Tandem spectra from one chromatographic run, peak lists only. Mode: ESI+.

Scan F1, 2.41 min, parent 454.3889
# very strong (50-100%)
413.266,454.387
# medium (5-20%)
391.358,401.342,419.353,437.367
# weak (0-5%)
85.030,240.153,241.155,301.141

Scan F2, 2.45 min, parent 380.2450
# very strong (50-100%)
321.210
# strong (20-50%)
102.130,339.182,380.249
# medium (5-20%)
149.023,170.994,322.213,363.265,363.317
# weak (0-5%)
185.005,195.122,251.047,339.222,363.300

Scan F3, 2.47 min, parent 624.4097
# very strong (50-100%)
624.403
# medium (5-20%)
59.063,571.443,571.490,589.420,589.454,607.398,607.435,607.476
# weak (0-5%)
562.342,589.494,606.459,606.507,607.456

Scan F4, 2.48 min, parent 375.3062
# very strong (50-100%)
357.301
# strong (20-50%)
375.311
# medium (5-20%)
358.311
# weak (0-5%)
57.076,97.080,97.101,309.279,315.234

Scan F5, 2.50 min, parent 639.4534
# very strong (50-100%)
583.248,639.456
# medium (5-20%)
359.217,526.179,527.183,582.244,622.313
# weak (0-5%)
337.018,338.028,339.025,361.234,394.086,395.098,471.120

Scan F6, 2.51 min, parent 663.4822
# very strong (50-100%)
321.210,603.465
# medium (5-20%)
381.225,631.458,646.443
# weak (0-5%)
59.064,132.120,381.248,551.344,603.307,603.378,619.428,631.479,645.298

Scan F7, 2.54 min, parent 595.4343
# very strong (50-100%)
577.481,595.432
# strong (20-50%)
559.469,560.477
# medium (5-20%)
279.233,405.375,435.343,542.463,578.489
# weak (0-5%)
316.202,317.115,391.358,463.381,541.465

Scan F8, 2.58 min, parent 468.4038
# very strong (50-100%)
405.373,415.354,433.365,468.402
# strong (20-50%)
451.380
# medium (5-20%)
283.171,317.277,369.336,387.361,391.359,397.344
# weak (0-5%)
245.227,263.234,303.267

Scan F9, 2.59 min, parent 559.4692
# very strong (50-100%)
559.471
# strong (20-50%)
542.375
# weak (0-5%)
305.248,319.259,361.303,447.349,456.299,461.357,463.373,523.449,524.439,541.440,541.465,542.444

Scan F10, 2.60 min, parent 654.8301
# very strong (50-100%)
581.241,637.303
# strong (20-50%)
638.309
# medium (5-20%)
525.179,582.245
# weak (0-5%)
337.023,393.086,469.117,526.180

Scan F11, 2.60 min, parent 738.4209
# very strong (50-100%)
738.419
# medium (5-20%)
102.129,581.240,637.307
# weak (0-5%)
101.108,102.092,659.289,736.065

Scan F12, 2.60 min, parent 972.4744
# very strong (50-100%)
637.303
# strong (20-50%)
654.330,972.478
# medium (5-20%)
581.240
# weak (0-5%)
638.306

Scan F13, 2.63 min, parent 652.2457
# very strong (50-100%)
635.288
# medium (5-20%)
184.073,579.216,599.469
# weak (0-5%)
59.063,322.217,395.265,579.251,617.509,635.475,637.299,637.331

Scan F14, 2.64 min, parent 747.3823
# very strong (50-100%)
747.388
# strong (20-50%)
111.092
# weak (0-5%)
111.057,469.337,637.317,656.776,662.288,662.448,685.426,687.336,687.418,691.331,712.508,745.190

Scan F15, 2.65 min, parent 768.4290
# very strong (50-100%)
132.138,768.430
# medium (5-20%)
132.114
# weak (0-5%)
86.098,115.086,184.069,637.309

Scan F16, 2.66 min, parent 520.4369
# very strong (50-100%)
503.404
# strong (20-50%)
485.394
# medium (5-20%)
239.161,240.169,251.198,279.242,303.233,304.232,383.303,449.382,467.385,503.231,503.315
# weak (0-5%)
502.452

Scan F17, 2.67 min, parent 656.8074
# very strong (50-100%)
639.310
# strong (20-50%)
583.248,637.302
# medium (5-20%)
59.062,525.187,526.185,527.188,581.242,582.242,654.330,656.808
# weak (0-5%)
393.083,638.303,640.314

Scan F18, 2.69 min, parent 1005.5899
# very strong (50-100%)
369.298,1005.596
# medium (5-20%)
945.500
# weak (0-5%)
615.468,735.282,945.531

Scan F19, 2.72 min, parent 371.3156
# very strong (50-100%)
129.054,354.345
# strong (20-50%)
59.063,259.190
# medium (5-20%)
101.061,111.044,147.065,241.178,354.304
# weak (0-5%)
311.213,318.314,336.332,353.205,353.294

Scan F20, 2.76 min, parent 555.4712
# very strong (50-100%)
555.468
# medium (5-20%)
59.062
# weak (0-5%)
356.067,413.260,420.192,421.182,451.342,519.461,519.494,520.433,520.457,520.484,537.432,553.494

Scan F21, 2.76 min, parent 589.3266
# very strong (50-100%)
589.326
# medium (5-20%)
59.063
# weak (0-5%)
282.253,553.463,572.488,572.516,587.447

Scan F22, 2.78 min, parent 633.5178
# very strong (50-100%)
633.515
# medium (5-20%)
59.063
# weak (0-5%)
102.128,103.088,353.200,355.213,571.198,615.460,631.501

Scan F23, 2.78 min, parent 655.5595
# very strong (50-100%)
655.562
# strong (20-50%)
638.307
# medium (5-20%)
59.063,582.244
# weak (0-5%)
526.176,581.241

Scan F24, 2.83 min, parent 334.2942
# very strong (50-100%)
281.247
# strong (20-50%)
299.261,317.265,334.296
# medium (5-20%)
57.072,81.073,155.141,165.162,235.236,245.225,253.250,263.238,299.196,317.193

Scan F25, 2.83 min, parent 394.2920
# very strong (50-100%)
394.294
# strong (20-50%)
149.022,150.027,151.028,377.327
# medium (5-20%)
116.140,152.028,167.044,195.121,282.164
# weak (0-5%)
57.074,88.114,89.062,281.156

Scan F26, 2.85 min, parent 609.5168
# very strong (50-100%)
609.518
# medium (5-20%)
59.063,592.460
# weak (0-5%)
279.231,280.240,331.225,546.456,549.363,556.461,573.483,574.452,574.486,591.464,591.513

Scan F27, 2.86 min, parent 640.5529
# very strong (50-100%)
102.129,605.523,623.524
# strong (20-50%)
279.229,539.252,577.469,587.470
# medium (5-20%)
359.235,360.205,577.503,587.498,605.442,605.488,623.467

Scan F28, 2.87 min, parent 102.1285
# very strong (50-100%)
60.047,102.129
# medium (5-20%)
60.083

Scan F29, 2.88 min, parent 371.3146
# very strong (50-100%)
129.057,371.310
# strong (20-50%)
59.063,259.199,353.314,354.341
# medium (5-20%)
71.089,111.043,111.057,147.062,161.135,268.272,354.376,355.072

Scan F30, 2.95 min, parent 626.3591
# very strong (50-100%)
626.359
# strong (20-50%)
433.366
# medium (5-20%)
88.112,591.452,609.394,609.474
# weak (0-5%)
167.070,295.229,348.308,566.377,573.485,591.484,591.510,609.434

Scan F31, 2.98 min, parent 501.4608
# very strong (50-100%)
501.460
# strong (20-50%)
59.063,369.349
# medium (5-20%)
111.095,484.349
# weak (0-5%)
217.188,243.208,441.333,483.354,483.424,484.379

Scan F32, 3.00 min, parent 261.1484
# very strong (50-100%)
98.976
# strong (20-50%)
158.991
# medium (5-20%)
99.978,139.996,140.006,141.007,201.076,243.196

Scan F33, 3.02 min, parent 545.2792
# very strong (50-100%)
435.168,545.278
# strong (20-50%)
229.003
# medium (5-20%)
183.042,379.105
# weak (0-5%)
273.177,295.221,321.235,527.481

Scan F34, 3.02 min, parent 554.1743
# very strong (50-100%)
355.070,371.100
# strong (20-50%)
223.065,281.052
# medium (5-20%)
207.032,267.001,419.191,519.141,537.142
# weak (0-5%)
268.980,297.089,341.018,420.186,478.221

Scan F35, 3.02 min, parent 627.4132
# very strong (50-100%)
219.175,627.421
# strong (20-50%)
434.374
# medium (5-20%)
610.399
# weak (0-5%)
59.064,167.072,413.263,433.378,592.472,609.398,610.426,610.459,610.510

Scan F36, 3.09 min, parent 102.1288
# very strong (50-100%)
60.047,102.127
# medium (5-20%)
60.084

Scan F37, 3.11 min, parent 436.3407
# very strong (50-100%)
401.346,419.350,436.347
# strong (20-50%)
149.023,391.283
# medium (5-20%)
167.027,261.147,279.161,307.262,359.289,383.331,418.346,418.384,419.390

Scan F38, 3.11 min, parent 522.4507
# very strong (50-100%)
505.424
# strong (20-50%)
469.400,487.410
# medium (5-20%)
132.137,184.071,279.234,451.397,481.223,504.345,504.413
# weak (0-5%)
225.185,343.270,363.324,481.204

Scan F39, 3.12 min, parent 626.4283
# very strong (50-100%)
433.388
# strong (20-50%)
432.388,609.405
# medium (5-20%)
165.091,166.093,167.070,346.260,431.385,608.405,608.454,609.358,609.453,609.479
# weak (0-5%)
591.453

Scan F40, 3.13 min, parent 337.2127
# very strong (50-100%)
59.063,337.211
# medium (5-20%)
279.096

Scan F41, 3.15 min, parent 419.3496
# very strong (50-100%)
419.347
# medium (5-20%)
309.209,401.342
# weak (0-5%)
59.065,81.075,85.102,95.090,149.022,293.172,301.137,378.151,383.252,401.299,402.358

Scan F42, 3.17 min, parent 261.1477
# very strong (50-100%)
98.980,141.003,201.069
# strong (20-50%)
139.998,159.025,160.005
# medium (5-20%)
99.980

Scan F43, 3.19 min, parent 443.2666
# very strong (50-100%)
323.226,443.265
# strong (20-50%)
309.209,383.252
# weak (0-5%)
341.236

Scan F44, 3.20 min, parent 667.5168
# very strong (50-100%)
667.520
# medium (5-20%)
309.210,323.228,607.496
# weak (0-5%)
327.216,365.240,383.246,607.412,632.499,665.374

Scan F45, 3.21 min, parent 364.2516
# very strong (50-100%)
323.225,329.294,347.306
# medium (5-20%)
254.260,255.258,341.232,364.249
# weak (0-5%)
57.072,151.096,253.250,273.275,327.300,328.296,346.306

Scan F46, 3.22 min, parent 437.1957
# very strong (50-100%)
437.190
# medium (5-20%)
261.040,377.125
# weak (0-5%)
59.065,83.086,149.021,217.050,377.298,392.289,396.256,396.290,419.318,419.360,420.368

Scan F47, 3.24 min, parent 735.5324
# very strong (50-100%)
345.210,429.227,429.246
# strong (20-50%)
392.287,413.261,451.250,615.443,615.514,637.395,675.421,675.511,675.536
# medium (5-20%)
673.402,717.482

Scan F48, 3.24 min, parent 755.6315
# very strong (50-100%)
365.142,695.489,755.624
# strong (20-50%)
411.248,619.486,635.442,695.365,695.516
# medium (5-20%)
59.063,367.279,411.299,413.261,657.434,695.407

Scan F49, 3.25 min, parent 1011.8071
# very strong (50-100%)
667.518,951.682,1011.800
# strong (20-50%)
620.485,621.429,621.472,951.593,951.733
# medium (5-20%)
619.492,621.524,667.479,727.452,929.683,951.036

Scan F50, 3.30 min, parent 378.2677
# very strong (50-100%)
100.113,361.329,378.265
# strong (20-50%)
151.096,179.129
# medium (5-20%)
71.087,88.116,89.064,117.096,133.086,149.022,165.114,337.272,361.305

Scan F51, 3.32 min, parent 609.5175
# very strong (50-100%)
609.516
# medium (5-20%)
59.063,574.489
# weak (0-5%)
279.229,280.234,517.465,549.239,549.364,573.470,574.446,591.492,592.430,592.463,592.493

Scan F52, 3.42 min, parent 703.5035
# very strong (50-100%)
703.507
# medium (5-20%)
184.071,301.140,425.324
# weak (0-5%)
177.114,641.463,643.309,643.356,643.438,643.473,661.317,662.285,686.480,694.987

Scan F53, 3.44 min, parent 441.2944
# very strong (50-100%)
441.295
# strong (20-50%)
406.378
# medium (5-20%)
59.063,383.313,424.380
# weak (0-5%)
163.125,281.247,321.218,323.225,323.265,370.356,382.278,405.395,424.257

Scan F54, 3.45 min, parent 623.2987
# very strong (50-100%)
623.303
# medium (5-20%)
59.062
# weak (0-5%)
328.089,345.147,503.334,570.342,587.518,588.461,588.485,588.501,605.430,605.456,605.516,606.504

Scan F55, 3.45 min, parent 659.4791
# very strong (50-100%)
659.477
# medium (5-20%)
650.964
# weak (0-5%)
89.061,117.091,133.085,177.108,221.139,341.350,385.359,516.312,539.325,599.417,623.464,642.469

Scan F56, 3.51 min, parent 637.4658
# very strong (50-100%)
637.466
# medium (5-20%)
628.954
# weak (0-5%)
59.063,89.061,133.086,177.110,502.806,525.182,577.417,581.230,581.253,601.426,619.412,635.475

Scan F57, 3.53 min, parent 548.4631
# very strong (50-100%)
531.275,531.441,548.463
# strong (20-50%)
119.085,251.201,279.231,513.429
# medium (5-20%)
133.065,397.195,411.171,489.248,495.416
# weak (0-5%)
313.235,530.411

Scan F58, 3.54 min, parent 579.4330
# very strong (50-100%)
301.140,579.436
# strong (20-50%)
561.486
# medium (5-20%)
543.480
# weak (0-5%)
525.459

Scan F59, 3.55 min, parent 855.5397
# very strong (50-100%)
855.539
# strong (20-50%)
797.490
# medium (5-20%)
678.448,704.430
# weak (0-5%)
59.064,422.214

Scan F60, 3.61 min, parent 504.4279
# very strong (50-100%)
428.365,446.375,504.428
# medium (5-20%)
165.090,391.290,469.354
# weak (0-5%)
59.064,149.023,164.084,327.290

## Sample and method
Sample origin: Homo sapiens
Method: reversed-phase LC-MS positive mode QTOF
Material: plasma
Neuropathy: absent
Clinical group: diabetic
Title: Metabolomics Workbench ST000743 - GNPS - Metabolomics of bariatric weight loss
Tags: Metabolomics Workbench, ST000743, MS analysis
